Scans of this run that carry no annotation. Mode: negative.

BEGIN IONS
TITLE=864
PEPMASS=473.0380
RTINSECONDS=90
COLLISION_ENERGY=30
375.0722 50
191.0560 100
179.0344 75
135.0450 30
END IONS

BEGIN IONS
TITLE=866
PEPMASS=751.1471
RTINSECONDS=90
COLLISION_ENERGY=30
375.0699 100
END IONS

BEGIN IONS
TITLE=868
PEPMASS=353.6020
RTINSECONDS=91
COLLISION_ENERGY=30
192.0601 77
191.0555 100
180.0379 20
179.0343 23
161.0221 4
156.0398 6
136.0483 65
135.0449 97
134.0360 7
127.0397 10
END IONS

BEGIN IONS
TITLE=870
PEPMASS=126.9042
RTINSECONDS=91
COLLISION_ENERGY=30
126.9048 100
END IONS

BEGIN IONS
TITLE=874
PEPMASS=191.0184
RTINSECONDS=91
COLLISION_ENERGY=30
191.0522 100
END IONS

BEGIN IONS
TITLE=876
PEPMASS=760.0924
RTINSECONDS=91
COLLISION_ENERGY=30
407.0084 100
END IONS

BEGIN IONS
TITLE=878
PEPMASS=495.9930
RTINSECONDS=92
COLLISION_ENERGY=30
247.9758 100
END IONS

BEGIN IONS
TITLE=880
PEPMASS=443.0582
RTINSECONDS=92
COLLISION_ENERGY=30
375.0710 100
201.0160 47
191.0546 41
179.0338 48
END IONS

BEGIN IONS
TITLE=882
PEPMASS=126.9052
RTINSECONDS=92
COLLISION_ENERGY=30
126.9050 100
END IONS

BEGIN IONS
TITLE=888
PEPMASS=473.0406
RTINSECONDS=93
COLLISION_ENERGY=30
375.0708 92
201.0168 35
191.0563 100
179.0345 91
135.0456 26
END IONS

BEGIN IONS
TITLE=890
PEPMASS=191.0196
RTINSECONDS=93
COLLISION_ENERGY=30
111.0081 100
END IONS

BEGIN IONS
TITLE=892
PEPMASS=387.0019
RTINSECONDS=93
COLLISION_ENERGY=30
118.9404 100
END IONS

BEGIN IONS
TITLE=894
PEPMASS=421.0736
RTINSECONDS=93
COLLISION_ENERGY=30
375.0691 100
201.0168 76
179.0344 37
135.0459 11
END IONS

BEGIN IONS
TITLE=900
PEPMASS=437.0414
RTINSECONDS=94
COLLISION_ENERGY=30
391.0437 79
275.0104 100
216.9920 83
END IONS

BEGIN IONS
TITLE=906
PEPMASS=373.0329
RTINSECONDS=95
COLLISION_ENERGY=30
175.0265 100
END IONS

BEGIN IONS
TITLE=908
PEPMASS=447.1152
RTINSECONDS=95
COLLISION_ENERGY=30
447.1182 78
279.7030 36
152.0117 100
END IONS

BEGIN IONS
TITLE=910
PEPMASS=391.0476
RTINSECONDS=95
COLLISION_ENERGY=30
216.9910 100
END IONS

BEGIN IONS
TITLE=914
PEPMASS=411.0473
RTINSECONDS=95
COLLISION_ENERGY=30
375.0703 79
201.0171 100
135.0479 47
END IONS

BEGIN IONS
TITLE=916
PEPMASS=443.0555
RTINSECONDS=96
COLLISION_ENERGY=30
375.0709 98
201.0171 100
END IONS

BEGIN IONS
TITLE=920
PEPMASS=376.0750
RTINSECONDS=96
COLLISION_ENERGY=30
367.3636 21
202.0199 100
END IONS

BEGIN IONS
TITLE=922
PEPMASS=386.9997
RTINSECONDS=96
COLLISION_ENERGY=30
118.9417 100
END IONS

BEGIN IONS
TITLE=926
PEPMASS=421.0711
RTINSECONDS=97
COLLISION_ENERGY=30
375.0700 92
201.0167 100
179.0360 39
157.0254 19
END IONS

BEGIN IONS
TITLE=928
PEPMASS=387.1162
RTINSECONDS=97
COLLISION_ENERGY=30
119.0339 19
118.9418 100
END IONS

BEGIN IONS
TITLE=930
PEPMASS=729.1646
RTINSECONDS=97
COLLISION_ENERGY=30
375.0692 100
END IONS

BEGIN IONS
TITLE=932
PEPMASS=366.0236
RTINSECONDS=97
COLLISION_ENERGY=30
211.9950 84
160.0413 49
154.0222 75
153.0169 100
110.0310 79
END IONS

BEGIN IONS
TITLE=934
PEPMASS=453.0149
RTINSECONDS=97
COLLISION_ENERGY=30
262.9656 100
END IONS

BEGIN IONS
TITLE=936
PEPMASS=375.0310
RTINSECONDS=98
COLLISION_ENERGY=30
201.0172 100
179.0347 64
173.0453 15
161.0239 24
157.0264 40
149.0599 19
135.0443 47
134.0380 7
END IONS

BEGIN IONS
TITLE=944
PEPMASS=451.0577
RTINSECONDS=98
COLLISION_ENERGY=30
266.0844 100
END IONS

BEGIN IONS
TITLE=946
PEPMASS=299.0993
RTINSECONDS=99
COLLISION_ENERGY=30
137.0237 100
126.9047 50
END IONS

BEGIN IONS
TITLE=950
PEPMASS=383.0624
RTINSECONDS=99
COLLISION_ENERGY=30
149.0615 100
END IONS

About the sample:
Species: Ipomoea batatas
Mass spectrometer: Shimadzu LCMS-9030
Sample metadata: method: reversed-phase C18, negative mode, Shimadzu LCMS-9030 qTOF; strain: Atacama; material: leaves; extract: 80% methanol; number: 3; sample source: leaves Biological Replication
Study: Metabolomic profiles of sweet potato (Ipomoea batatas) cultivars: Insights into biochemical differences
